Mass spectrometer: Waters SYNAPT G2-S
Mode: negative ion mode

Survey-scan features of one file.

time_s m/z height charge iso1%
839 326.863 2.0e3 - -
839 520.830 1.9e3 - -
839 102.934 1.7e3 - -
839 390.872 1.6e3 - -
839 306.908 1.5e3 - -
839 484.771 1.5e3 - -
839 146.923 1.4e3 - -
839 194.924 1.4e3 - -
839 328.859 1.4e3 - -
839 278.876 1.4e3 - -
839 275.899 1.4e3 - -
839 308.905 1.3e3 - -
839 260.916 1.2e3 - -
839 542.780 1.2e3 - -
839 454.838 1.2e3 - -
839 606.788 1.2e3 - -
839 234.886 1.2e3 - -
839 392.869 1.1e3 - -
839 145.942 1.0e3 - -
839 614.727 9.9e2 - -
839 114.989 8.8e2 - -
839 442.822 8.7e2 - -
840 340.858 6.6e3 - -
840 342.854 4.9e3 - -
840 344.835 4.8e3 1 18
840 250.863 3.5e3 - -
840 312.862 3.1e3 - -
840 338.858 2.9e3 - -
840 470.815 2.4e3 - -
840 189.931 2.4e3 - -
840 314.858 2.3e3 - -
840 206.874 2.1e3 - -
840 270.869 2.0e3 - -
840 482.774 1.7e3 - -
840 344.852 1.7e3 - -
840 222.869 1.6e3 - -
840 490.783 1.4e3 - -
840 266.874 1.3e3 - -
840 174.864 1.3e3 - -
840 341.837 1.2e3 - -
840 348.829 1.1e3 - -
840 476.831 1.0e3 - -
840 264.858 9.1e2 - -
841 190.928 6.3e3 - -
841 342.835 3.3e3 - -
841 146.939 3.1e3 - -
841 276.896 2.1e3 - -
841 102.949 2.0e3 - -
841 158.978 1.9e3 - -
841 310.861 1.7e3 - -
841 340.834 1.6e3 - -
841 262.858 1.6e3 - -
841 468.816 1.4e3 - -
841 252.840 1.4e3 - -
841 336.858 1.2e3 - -
841 180.900 1.1e3 - -
841 540.778 1.0e3 - -
841 308.863 1.0e3 - -
842 174.956 3.3e4 1 3
842 304.913 2.0e4 1 6
842 320.885 6.4e3 1 10
842 392.849 2.3e3 - -
842 434.870 2.1e3 - -
842 450.840 1.4e3 - -
842 178.949 1.2e3 - -
842 388.873 1.1e3 - -
842 456.859 1.0e3 - -
842 454.819 9.1e2 - -
843 130.966 7.6e3 - -
843 146.961 3.9e3 - -
843 324.862 3.3e3 - -
843 440.887 3.0e3 - -
843 372.900 1.9e3 - -
843 528.822 1.4e3 - -
843 308.889 1.4e3 - -
843 508.873 1.4e3 - -
843 502.857 1.3e3 - -
843 570.843 1.2e3 - -
843 376.877 1.1e3 - -
843 544.791 1.0e3 - -
843 522.806 9.9e2 - -
843 586.817 9.7e2 - -
843 278.914 9.0e2 - -
843 576.861 9.0e2 - -
843 590.790 8.8e2 - -
844 242.943 4.6e3 - -
844 444.864 1.7e3 - -
844 512.850 1.0e3 - -
846 310.930 3.0e3 - -
846 378.917 2.4e3 - -
846 446.904 1.1e3 - -
850 132.868 9.9e2 - -
851 134.865 1.0e3 - -
